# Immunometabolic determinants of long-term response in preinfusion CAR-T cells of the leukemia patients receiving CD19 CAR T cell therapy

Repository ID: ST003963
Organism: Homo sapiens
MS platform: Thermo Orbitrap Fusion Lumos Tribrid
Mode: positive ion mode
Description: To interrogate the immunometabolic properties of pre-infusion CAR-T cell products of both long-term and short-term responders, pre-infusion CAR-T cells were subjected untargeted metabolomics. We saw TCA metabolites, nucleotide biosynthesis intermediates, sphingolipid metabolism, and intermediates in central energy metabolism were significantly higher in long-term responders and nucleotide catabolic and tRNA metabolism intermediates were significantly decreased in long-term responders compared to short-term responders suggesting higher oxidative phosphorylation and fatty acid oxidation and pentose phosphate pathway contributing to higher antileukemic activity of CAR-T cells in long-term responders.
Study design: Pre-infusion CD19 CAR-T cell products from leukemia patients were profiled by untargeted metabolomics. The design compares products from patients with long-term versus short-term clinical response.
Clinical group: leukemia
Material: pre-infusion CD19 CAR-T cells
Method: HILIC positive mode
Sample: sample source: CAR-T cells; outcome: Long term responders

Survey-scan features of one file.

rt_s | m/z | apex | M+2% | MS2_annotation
50 | 790.5308 | 4.7e6 | 12 |
50 | 531.4079 | 3.4e6 | - |
50 | 531.2742 | 3.1e6 | 8 |
50 | 175.0155 | 2.9e6 | - |
50 | 455.3287 | 2.6e6 | - | C26H48O4P+
50 | 391.2844 | 1.9e6 | - |
50 | 377.1877 | 1.7e6 | - |
51 | 251.0469 | 3.4e7 | 1 |
51 | 391.2034 | 1.4e7 | 3 | Isodecyl diphenyl phosphate, C22H31O4P [M+H]+
51 | 74.0964 | 1.3e7 | - |
51 | 590.4264 | 1.0e7 | 8 |
51 | 776.5151 | 6.5e6 | 11 |
51 | 573.3998 | 2.9e6 | 8 | C31H57O9+
52 | 762.4996 | 2.0e6 | - |
52 | 576.4106 | 2.1e7 | 7 | C30H58NO9+
52 | 399.2506 | 1.6e7 | 2 | Tri(butoxyethyl)phosphate, C18H39O7P [M+H]+
52 | 559.3841 | 5.2e6 | 7 | C30H55O9+
52 | 429.2484 | 4.2e6 | - |
52 | 646.3798 | 1.6e6 | - |
53 | 562.3949 | 2.2e7 | 6 | C29H56NO9+
53 | 341.2686 | 6.9e6 | - |
53 | 327.0783 | 3.5e6 | - |
53 | 545.3686 | 3.2e6 | - |
53 | 446.2749 | 3.1e6 | - |
53 | 632.3642 | 3.0e6 | - | C31H54NO12+
53 | 359.2793 | 2.6e6 | - |
53 | 327.2532 | 2.4e6 | - |
53 | 618.3483 | 2.0e6 | - |
53 | 473.3109 | 1.8e6 | - |
53 | 432.2593 | 1.7e7 | 4 | C21H38NO8+
53 | 415.2328 | 1.3e7 | 5 | C21H35O8+
53 | 401.2171 | 5.4e6 | - |
53 | 345.2635 | 3.6e6 | - |
53 | 781.5831 | 3.3e6 | - |
53 | 100.0756 | 1.9e6 | - |
53 | 362.2902 | 1.9e6 | - |
54 | 338.3419 | 1.0e8 | 3 | FA 22:1 amide, C22H43NO [M+H]+
54 | 226.1803 | 1.5e7 | - | C13H24NO2+
54 | 418.2438 | 1.5e7 | 4 | C20H36NO8+
54 | 665.4996 | 1.2e7 | - |
54 | 636.4787 | 1.1e7 | - |
54 | 694.5203 | 1.0e7 | - |
54 | 723.5415 | 7.0e6 | - |
54 | 244.1908 | 6.2e6 | - |
54 | 209.1536 | 5.5e6 | - |
54 | 752.5619 | 4.9e6 | - |
54 | 458.4205 | 4.3e6 | - |
54 | 310.3107 | 4.1e6 | - |
54 | 321.3154 | 3.2e6 | - |
54 | 208.1696 | 2.8e6 | - |
54 | 198.1853 | 2.4e6 | - |
54 | 173.1324 | 2.1e6 | - |
54 | 191.1431 | 1.8e6 | - |
55 | 124.0869 | 6.1e7 | - |
55 | 98.0712 | 2.7e7 | - | C4H8N3+
55 | 85.0760 | 1.6e7 | - | C4H9N2+
55 | 607.4579 | 1.0e7 | - |
55 | 81.0446 | 7.3e6 | - |
55 | 83.0603 | 7.1e6 | - |
55 | 369.3516 | 6.8e6 | - |
55 | 578.4369 | 6.8e6 | - |
55 | 113.0708 | 4.7e6 | - |
55 | 99.0552 | 4.3e6 | - |
55 | 95.0603 | 2.7e6 | - |
55 | 123.0800 | 2.2e6 | - |
55 | 354.3367 | 1.4e7 | - |
55 | 549.4159 | 4.8e6 | - |
55 | 395.3629 | 2.6e6 | - |
55 | 394.3526 | 1.8e6 | - |
56 | 352.3211 | 4.7e7 | - |
56 | 335.2947 | 7.5e6 | - |
56 | 520.3950 | 3.1e6 | - |
56 | 341.3050 | 2.8e6 | - |
56 | 736.4474 | 2.1e6 | - |
56 | 213.1134 | 5.0e7 | - | Chrysoidine G, C12H12N4 [M+H]+
56 | 228.1959 | 1.8e7 | - | C13H26NO2+
56 | 536.3428 | 4.6e6 | - |
56 | 430.3891 | 4.3e6 | - |
56 | 324.2899 | 4.1e6 | - |
56 | 438.3789 | 3.1e6 | - |
56 | 416.3523 | 2.6e6 | - |
56 | 722.4316 | 2.3e6 | - |
56 | 335.2796 | 2.2e6 | - |
56 | 501.3058 | 1.8e6 | - |
56 | 349.2945 | 1.7e6 | - |
56 | 366.3214 | 1.7e6 | - |
57 | 336.3262 | 4.1e7 | - | C22H41NO [M+H]+
57 | 242.2116 | 6.6e6 | - | C14H28NO2+
57 | 319.2997 | 6.1e6 | - |
57 | 214.1801 | 3.6e6 | - |
57 | 376.3057 | 3.6e6 | - |
57 | 410.3478 | 3.2e6 | - |
57 | 348.2897 | 2.6e6 | - |
57 | 334.3106 | 2.0e6 | - |
57 | 406.1762 | 2.0e6 | - |
57 | 95.0855 | 1.8e6 | - |
57 | 355.2842 | 2.0e7 | - | C21H39O4+
57 | 522.3271 | 4.5e6 | - |
57 | 390.3214 | 4.3e6 | - |
57 | 373.2948 | 3.7e6 | - |
57 | 331.2845 | 2.5e6 | - |
58 | 83.0603 | 4.8e6 | - |
58 | 113.0708 | 4.3e6 | - | C5H9N2O+
58 | 396.3318 | 3.5e6 | 7 |
58 | 420.3319 | 2.9e6 | - | C22H46NO6+
58 | 225.1963 | 1.9e6 | - |
58 | 119.0855 | 1.4e7 | - |
58 | 81.0446 | 7.4e6 | - |
58 | 454.3738 | 3.5e6 | - |
58 | 118.0651 | 2.9e6 | - |
58 | 308.2950 | 2.8e6 | - |
58 | 482.4050 | 2.7e6 | - |
58 | 91.0542 | 2.5e6 | - |
58 | 382.3163 | 2.3e6 | - |
58 | 366.3002 | 2.1e6 | - |
58 | 468.3894 | 1.7e6 | - |
59 | 124.0869 | 5.8e7 | - |
59 | 98.0712 | 2.3e7 | - | C4H8N3+
59 | 85.0760 | 1.2e7 | - | C4H9N2+
59 | 313.2739 | 5.3e6 | - | C19H37O3+
59 | 97.0760 | 4.5e6 | - |
59 | 99.0552 | 4.5e6 | - | C4H7N2O+
59 | 163.0977 | 3.6e6 | - |
59 | 464.3581 | 3.5e6 | - |
59 | 369.3514 | 3.3e6 | - |
59 | 140.0818 | 3.3e6 | - |
59 | 122.0713 | 2.6e6 | - |
59 | 95.0603 | 2.5e6 | - |
59 | 327.2531 | 2.3e6 | - |
59 | 110.0712 | 2.3e6 | - |
59 | 89.0597 | 2.3e6 | - |
59 | 136.0868 | 2.2e6 | - |
59 | 101.0709 | 1.7e6 | - |
60 | 415.2116 | 1.3e8 | 4 |
60 | 432.2380 | 4.1e7 | 5 |
60 | 240.1807 | 3.7e7 | - |
60 | 440.3581 | 6.6e6 | - |
60 | 281.1384 | 5.3e6 | - | C15H21O5+
60 | 370.3315 | 4.2e6 | - | C22H44NO3+
60 | 223.1541 | 4.0e6 | - |
60 | 526.4312 | 4.0e6 | - |
60 | 135.0803 | 3.9e6 | 21 |
60 | 426.3425 | 3.8e6 | - |
60 | 368.3159 | 3.5e6 | - |
60 | 488.3006 | 2.4e6 | - |
60 | 512.4156 | 2.3e6 | - |
60 | 387.1931 | 3.3e7 | - |
60 | 387.1803 | 1.9e7 | - |
60 | 404.2067 | 8.1e6 | - |
60 | 473.2644 | 6.1e6 | - |
60 | 484.3843 | 6.0e6 | - |
60 | 241.1084 | 4.9e6 | - |
60 | 498.4000 | 3.8e6 | - |
60 | 570.4573 | 3.3e6 | - |
60 | 350.3055 | 3.2e6 | - |
60 | 508.3115 | 2.9e6 | - |
60 | 508.3843 | 2.9e6 | - |
60 | 305.1961 | 2.8e6 | - |
60 | 105.0699 | 2.5e6 | - |
60 | 372.3471 | 2.4e6 | - |
60 | 331.1306 | 2.4e6 | - |
60 | 590.4262 | 2.4e6 | - |
60 | 556.4418 | 2.1e6 | - |
60 | 384.3108 | 1.8e6 | - |
60 | 287.1853 | 1.7e6 | - |
61 | 284.2068 | 1.4e7 | - |
61 | 528.4105 | 5.9e6 | - |
61 | 572.4365 | 4.2e6 | - |
61 | 493.3534 | 3.9e6 | - |
61 | 471.3400 | 3.7e6 | - |
61 | 515.3663 | 3.5e6 | - |
61 | 470.3686 | 3.4e6 | - |
61 | 542.4261 | 3.3e6 | - |
61 | 614.4835 | 3.1e6 | - |
61 | 537.3795 | 3.0e6 | - |
61 | 616.4628 | 2.9e6 | - |
61 | 449.3272 | 2.6e6 | - |
61 | 586.4524 | 2.6e6 | - |
61 | 514.3950 | 2.6e6 | - |
61 | 581.4058 | 2.4e6 | - |
61 | 559.3921 | 2.4e6 | - |
61 | 660.4888 | 2.2e6 | - |
61 | 600.4681 | 2.0e6 | - |
61 | 603.4189 | 1.9e6 | - |
61 | 386.3266 | 1.8e6 | - |
61 | 634.4520 | 1.6e6 | - |
62 | 786.5999 | 4.1e7 | 26 | PC 36:2, C44H84NO8P [M+H]+
62 | 784.5841 | 2.6e7 | - |
62 | 782.5690 | 2.1e7 | - |
62 | 780.5533 | 2.3e6 | - |
62 | 748.5306 | 2.0e6 | - |
62 | 796.6196 | 1.8e6 | - |
63 | 760.5846 | 7.8e7 | 12 | PC 34:1, C42H82NO8P [M+H]+
63 | 758.5693 | 2.5e7 | - | C42H81NO8P+
63 | 732.5537 | 2.0e7 | 28 |
63 | 706.5380 | 6.2e6 | 12 | C38H76NO8P [M+H]+
63 | 724.5276 | 4.3e6 | 15 |
63 | 750.5429 | 4.0e6 | - | C43H77NO7P+
63 | 746.5685 | 3.9e6 | 15 |
63 | 756.5537 | 3.0e6 | - |
63 | 746.6061 | 2.9e6 | - |
63 | 768.5522 | 2.8e6 | - |
63 | 772.5844 | 2.4e6 | - |
63 | 184.0733 | 2.2e6 | - | C5H15NO4P+
63 | 774.5999 | 2.2e6 | - |
63 | 84.5090 | 2.0e6 | - |
63 | 752.5574 | 2.0e6 | 17 |
63 | 744.5531 | 1.9e6 | - |
63 | 718.5746 | 1.9e6 | 15 |
63 | 766.5363 | 1.9e6 | - |
63 | 730.5382 | 1.9e6 | - |
63 | 178.2857 | 1.8e6 | - |
64 | 203.2196 | 6.2e6 | - |
64 | 470.2588 | 3.0e6 | - |
64 | 650.4389 | 2.8e6 | 8 | C33H65NO9P+
64 | 142.1589 | 2.6e6 | - |
64 | 403.4257 | 1.7e6 | - |
65 | 186.2216 | 3.9e7 | - | Tributylamine, C12H27N [M+H]+
66 | 202.2164 | 2.2e8 | - |
66 | 74.0600 | 1.9e7 | - |
66 | 75.0439 | 2.7e6 | - |
67 | 187.2249 | 4.5e6 | - |
67 | 125.1072 | 3.5e6 | - | C7H13N2+
67 | 88.0756 | 2.4e6 | - |
67 | 74.0963 | 3.2e7 | - |
67 | 703.5746 | 2.5e7 | 12 |
67 | 372.2433 | 9.3e6 | 4 |
67 | 130.1589 | 6.7e6 | - |
67 | 178.2851 | 2.3e6 | - |
67 | 675.5432 | 2.1e6 | 14 | C37H75N2O6P [M+H]+
67 | 288.2898 | 1.6e6 | - |
68 | 136.0616 | 3.9e6 | - |
68 | 130.1590 | 7.9e6 | - |
70 | 74.0964 | 2.5e7 | - |
70 | 443.2330 | 6.5e7 | 5 | C28H31N2O3+
70 | 358.2278 | 3.6e6 | - | C24H28N3+
70 | 274.2741 | 1.9e6 | - |
71 | 136.0617 | 3.4e6 | - | C5H6N5+
71 | 524.3711 | 1.9e6 | - | LPC 18:0, C26H54NO7P [M+H]+
73 | 124.0869 | 2.1e7 | - |
73 | 113.0709 | 2.1e7 | - | C5H9N2O+
73 | 85.0760 | 9.7e6 | - | C4H9N2+
73 | 188.0931 | 3.4e6 | - |
73 | 101.0709 | 2.6e6 | - |
73 | 127.0865 | 2.3e6 | - |
73 | 81.0446 | 2.0e6 | - | C4H5N2+
73 | 115.0865 | 1.6e6 | - |
75 | 74.0964 | 2.3e7 | - |
76 | 124.0869 | 4.4e7 | - |
76 | 113.0709 | 2.6e7 | - | C5H9N2O+
76 | 98.0712 | 1.7e7 | - | C4H8N3+
76 | 85.0760 | 7.4e6 | - | C4H9N2+
76 | 81.0447 | 4.6e6 | - | C4H5N2+
76 | 99.0552 | 4.1e6 | - | C4H7N2O+
76 | 97.0760 | 3.9e6 | - | C5H9N2+
76 | 127.0865 | 3.3e6 | - |
76 | 140.0818 | 2.3e6 | - |
76 | 163.0978 | 2.3e6 | - |
76 | 122.0713 | 2.3e6 | - |
76 | 95.0603 | 2.1e6 | - |
77 | 122.0964 | 9.2e6 | - | C8H12N+
78 | 124.0869 | 4.1e7 | - |
78 | 113.0709 | 1.6e7 | - | C5H9N2O+
78 | 98.0712 | 1.6e7 | - | C4H8N3+
78 | 83.0603 | 4.9e6 | - | C4H7N2+
78 | 81.0446 | 4.2e6 | - | C4H5N2+
78 | 97.0760 | 4.1e6 | - | C5H9N2+
78 | 99.0552 | 3.2e6 | - | C4H7N2O+
78 | 110.0712 | 2.6e6 | - | C5H8N3+
78 | 127.0866 | 2.4e6 | - |
78 | 140.0818 | 2.3e6 | - |
78 | 95.0603 | 1.9e6 | - |
79 | 122.0964 | 1.1e7 | - | C8H12N+
79 | 100.0756 | 2.5e6 | - |
79 | 114.0912 | 1.7e6 | - | C6H12NO+
80 | 136.0617 | 2.4e6 | - |
81 | 74.0964 | 2.2e7 | - |
81 | 264.1595 | 1.9e6 | - | C15H22NO3+
83 | 85.0760 | 8.5e6 | - |
83 | 83.0603 | 6.0e6 | - | C4H7N2+
83 | 97.0760 | 2.7e6 | - |
83 | 163.0978 | 2.3e6 | - | C8H11N4+
83 | 101.0709 | 1.9e6 | - | C4H9N2O+
84 | 124.0869 | 4.9e7 | - |
84 | 98.0712 | 1.9e7 | - | C4H8N3+
84 | 113.0709 | 1.2e7 | - | C5H9N2O+
84 | 81.0447 | 6.7e6 | - | C4H5N2+
84 | 99.0552 | 5.6e6 | - | C4H7N2O+
84 | 140.0818 | 2.7e6 | - |
86 | 199.0012 | 2.2e6 | - |
86 | 124.0869 | 2.7e7 | - |
86 | 98.0712 | 8.8e6 | - | C4H8N3+
86 | 113.0709 | 4.6e6 | - | C5H9N2O+
86 | 83.0603 | 4.2e6 | - | C4H7N2+
86 | 81.0447 | 3.2e6 | - | C4H5N2+
86 | 99.0552 | 3.0e6 | - | C4H7N2O+
87 | 136.0617 | 2.5e6 | - | C5H6N5+
89 | 124.0869 | 1.2e7 | - |
89 | 98.0712 | 4.6e6 | - | C4H8N3+
89 | 85.0760 | 4.6e6 | - |
89 | 83.0603 | 3.1e6 | - | C4H7N2+
89 | 138.0912 | 1.7e6 | - |
90 | 703.5746 | 2.2e6 | - |
91 | 226.1803 | 1.9e6 | - | C13H24NO2+
92 | 79.0212 | 3.0e6 | - |
93 | 124.0869 | 2.7e7 | - |
93 | 98.0712 | 9.8e6 | - | C4H8N3+
93 | 113.0709 | 3.3e6 | - | C5H9N2O+
93 | 81.0447 | 3.2e6 | - | C4H5N2+
93 | 97.0760 | 2.8e6 | - | C5H9N2+
93 | 99.0552 | 2.5e6 | - |
93 | 122.0714 | 1.9e6 | - |
94 | 136.0617 | 2.1e6 | - | C5H6N5+
94 | 74.0964 | 2.1e7 | - |
96 | 124.0868 | 3.5e7 | - |
96 | 85.0760 | 9.4e6 | - |
96 | 81.0446 | 4.9e6 | - | C4H5N2+
96 | 83.0603 | 4.8e6 | - |
96 | 113.0709 | 4.4e6 | - | C5H9N2O+
96 | 99.0552 | 4.3e6 | - | C4H7N2O+
97 | 97.0760 | 2.6e6 | - | C5H9N2+
98 | 124.0868 | 1.9e7 | - |
98 | 130.1590 | 1.1e7 | - |
98 | 85.0760 | 8.2e6 | - |
98 | 98.0712 | 7.2e6 | - | C4H8N3+
98 | 110.0712 | 1.7e6 | - | C5H8N3+
99 | 74.0964 | 1.9e7 | - |
100 | 123.0553 | 3.2e7 | - | Nicotinamide, C6H6N2O [M+H]+
100 | 252.0197 | 7.7e6 | - |
101 | 124.0869 | 4.5e7 | - |
101 | 98.0712 | 1.8e7 | - | C4H8N3+
101 | 85.0760 | 1.2e7 | - | C4H9N2+
101 | 81.0447 | 7.4e6 | - | C4H5N2+
101 | 83.0603 | 7.1e6 | - |
101 | 99.0552 | 6.4e6 | - | C4H7N2O+
101 | 113.0709 | 6.3e6 | - | C5H9N2O+
101 | 97.0760 | 4.2e6 | - | C5H9N2+
101 | 163.0978 | 3.2e6 | - | C8H11N4+
101 | 140.0818 | 2.8e6 | - | C6H10N3O+
101 | 101.0709 | 2.8e6 | - | C4H9N2O+
101 | 110.0712 | 2.8e6 | - | C5H8N3+
101 | 122.0714 | 2.3e6 | - |
101 | 123.0800 | 1.8e6 | - |
103 | 74.0964 | 1.8e7 | - |
103 | 445.2393 | 1.9e6 | - |
104 | 124.0869 | 1.8e7 | - |
104 | 85.0760 | 1.0e7 | - | C4H9N2+
104 | 98.0712 | 8.0e6 | - | C4H8N3+
104 | 110.0712 | 1.8e6 | - | C5H8N3+
107 | 136.0617 | 2.2e6 | - | C5H6N5+
108 | 83.0603 | 3.2e6 | - |
108 | 99.0553 | 2.9e6 | - | C4H7N2O+
108 | 113.0709 | 2.8e6 | - |
109 | 100.0757 | 2.2e6 | - |
109 | 124.0869 | 2.7e7 | - |
109 | 74.0964 | 2.7e7 | - |
109 | 85.0760 | 1.3e7 | - |
109 | 98.0712 | 1.1e7 | - |
109 | 83.0603 | 3.9e6 | - |
109 | 110.0712 | 3.0e6 | - | C5H8N3+
109 | 163.0978 | 2.4e6 | - |
109 | 101.0709 | 2.3e6 | - | C4H9N2O+
109 | 122.0713 | 2.1e6 | - |
109 | 140.0818 | 1.9e6 | - | C6H10N3O+
110 | 415.2018 | 3.2e6 | - | C26H27N2O3+
110 | 125.1073 | 2.9e6 | - | C7H13N2+
111 | 136.0617 | 2.0e6 | - | C5H6N5+
115 | 124.0869 | 3.5e7 | - |
115 | 98.0712 | 1.6e7 | - | C4H8N3+
115 | 85.0760 | 9.2e6 | - |
115 | 83.0603 | 5.1e6 | - |
115 | 81.0447 | 4.9e6 | - |
115 | 113.0709 | 4.7e6 | - |
115 | 99.0552 | 3.9e6 | - | C4H7N2O+
115 | 163.0978 | 2.5e6 | - |
115 | 140.0818 | 2.3e6 | - |
115 | 122.0713 | 2.0e6 | - |
115 | 110.0712 | 1.9e6 | - |
115 | 95.0603 | 1.8e6 | - |
116 | 136.0617 | 2.3e6 | - | C5H6N5+
118 | 110.0712 | 2.0e6 | - | C5H8N3+
119 | 192.1595 | 9.8e6 | - | Triisopropanolamine, C9H21NO3 [M+H]+
120 | 74.0964 | 2.0e7 | - |
120 | 97.0760 | 6.1e6 | - | C5H9N2+
120 | 124.0869 | 4.4e7 | - |
120 | 98.0712 | 1.9e7 | - |
120 | 85.0760 | 1.4e7 | - |
120 | 81.0447 | 6.4e6 | - | C4H5N2+
120 | 83.0603 | 5.6e6 | - |
120 | 113.0709 | 4.5e6 | - |
120 | 99.0552 | 4.3e6 | - | C4H7N2O+
120 | 110.0712 | 2.7e6 | - | C5H8N3+
120 | 101.0709 | 2.5e6 | - |
120 | 140.0818 | 2.5e6 | - |
120 | 122.0713 | 2.4e6 | - |
121 | 123.0799 | 1.6e6 | - |
124 | 74.0964 | 1.5e7 | - |
124 | 444.2363 | 1.1e7 | - |
124 | 136.0617 | 2.5e6 | - | C5H6N5+
125 | 110.0712 | 2.4e6 | - |
